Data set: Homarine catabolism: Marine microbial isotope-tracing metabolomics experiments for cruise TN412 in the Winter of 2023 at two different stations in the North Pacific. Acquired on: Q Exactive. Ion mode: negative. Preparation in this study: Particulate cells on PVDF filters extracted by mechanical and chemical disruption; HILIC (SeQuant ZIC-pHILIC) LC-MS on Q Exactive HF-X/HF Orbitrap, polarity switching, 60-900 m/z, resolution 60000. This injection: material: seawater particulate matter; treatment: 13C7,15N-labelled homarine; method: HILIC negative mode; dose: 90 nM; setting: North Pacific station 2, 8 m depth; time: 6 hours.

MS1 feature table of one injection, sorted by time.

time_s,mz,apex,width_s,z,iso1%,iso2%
465,168.049,1.0e5,102,-,-,-
465,61.036,5.9e4,12,-,-,-
465,347.886,5.4e4,12,-,-,-
466,61.027,7.4e4,44,-,-,-
466,119.035,5.1e4,17,-,-,-
467,138.030,8.4e4,11,-,-,-
467,115.050,4.8e4,32,-,-,-
467,312.902,4.5e4,24,-,-,-
467,96.044,4.4e4,26,-,-,-
468,214.081,1.5e5,20,-,-,-
468,377.983,5.1e4,19,-,-,-
468,180.052,4.3e4,13,-,-,-
468,268.925,4.2e4,8,-,-,-
468,272.019,4.2e4,25,-,-,-
469,96.984,5.7e4,15,-,-,-
469,154.086,4.8e4,16,-,-,-
470,61.036,4.7e4,8,-,-,-
474,107.037,7.7e4,5,-,-,-
474,101.034,4.4e4,19,-,-,-
477,78.966,4.8e4,17,-,-,-
477,212.017,4.1e4,69,-,-,-
478,108.056,4.6e5,4,-,-,-
478,198.078,4.5e5,4,-,-,-
478,172.062,4.5e5,4,-,-,-
478,202.073,4.4e5,5,-,-,-
478,179.057,4.4e5,5,-,-,-
478,119.024,3.9e5,4,-,-,-
478,160.062,3.7e5,4,-,-,-
478,225.089,3.4e5,5,-,-,-
478,161.046,3.4e5,4,-,-,-
478,187.062,3.3e5,5,-,-,-
478,216.089,3.3e5,5,-,-,-
478,201.078,3.1e5,5,-,-,-
478,134.071,3.1e5,4,-,-,-
478,158.046,3.0e5,5,-,-,-
478,184.062,3.0e5,5,-,-,-
478,190.073,2.9e5,4,-,-,-
478,173.046,2.8e5,5,-,-,-
478,210.078,2.7e5,5,-,-,-
478,135.055,2.6e5,4,-,-,-
478,185.083,2.6e5,5,-,-,-
478,161.082,2.6e5,5,-,-,-
478,183.067,2.5e5,4,-,-,-
478,140.965,2.5e5,4,-,-,-
478,84.019,2.4e5,4,-,-,-
478,133.059,2.4e5,5,-,-,-
478,98.024,2.2e5,4,-,-,-
478,191.093,2.2e5,5,-,-,-
478,228.089,2.2e5,5,-,-,-
478,174.066,2.2e5,5,-,-,-
478,94.040,2.2e5,5,-,-,-
478,117.020,2.1e5,6,-,-,-
478,164.046,2.1e5,5,-,-,-
478,151.062,2.1e5,5,-,-,-
478,164.082,2.1e5,5,-,-,-
478,165.077,2.0e5,5,-,-,-
478,178.062,2.0e5,4,-,-,-
478,174.078,2.0e5,4,-,-,-
478,158.071,2.0e5,4,-,-,-
478,180.957,1.9e5,4,-,-,-
478,156.942,1.8e5,5,-,-,-
478,204.088,1.7e5,5,-,-,-
478,109.051,1.7e5,6,-,-,-
478,203.093,1.6e5,5,-,-,-
478,148.062,1.6e5,4,-,-,-
478,188.093,1.6e5,4,-,-,-
478,113.034,1.6e5,4,-,-,-
478,137.046,1.6e5,5,-,-,-
478,191.057,1.6e5,6,-,-,-
478,243.100,1.5e5,6,-,-,-
478,142.040,1.5e5,5,-,-,-
478,154.061,1.5e5,6,-,-,-
478,147.030,1.5e5,6,-,-,-
478,230.105,1.4e5,5,-,-,-
478,200.057,1.4e5,5,-,-,-
478,199.073,1.4e5,7,-,-,-
478,176.082,1.4e5,5,-,-,-
478,229.084,1.3e5,6,-,-,-
478,149.082,1.3e5,5,-,-,-
478,143.035,1.3e5,5,-,-,-
478,158.035,1.3e5,7,-,-,-
478,211.073,1.2e5,6,-,-,-
478,94.004,1.2e5,8,-,-,-
478,217.084,1.2e5,7,-,-,-
478,239.105,1.1e5,7,-,-,-
478,201.089,1.1e5,6,-,-,-
478,241.084,1.1e5,5,-,-,-
478,242.105,1.0e5,11,-,-,-
478,155.035,1.0e5,5,-,-,-
478,246.930,8.7e4,9,-,-,-
478,220.084,6.9e4,8,-,-,-
478,215.068,6.9e4,11,-,-,-
478,153.066,6.8e4,8,-,-,-
478,112.051,6.6e4,22,-,-,-
478,187.098,5.7e4,8,-,-,-
478,164.057,5.5e4,6,-,-,-
478,337.906,5.3e4,14,-,-,-
478,96.044,5.3e4,7,-,-,-
478,124.077,4.9e4,14,-,-,-
478,140.977,4.2e4,10,-,-,-
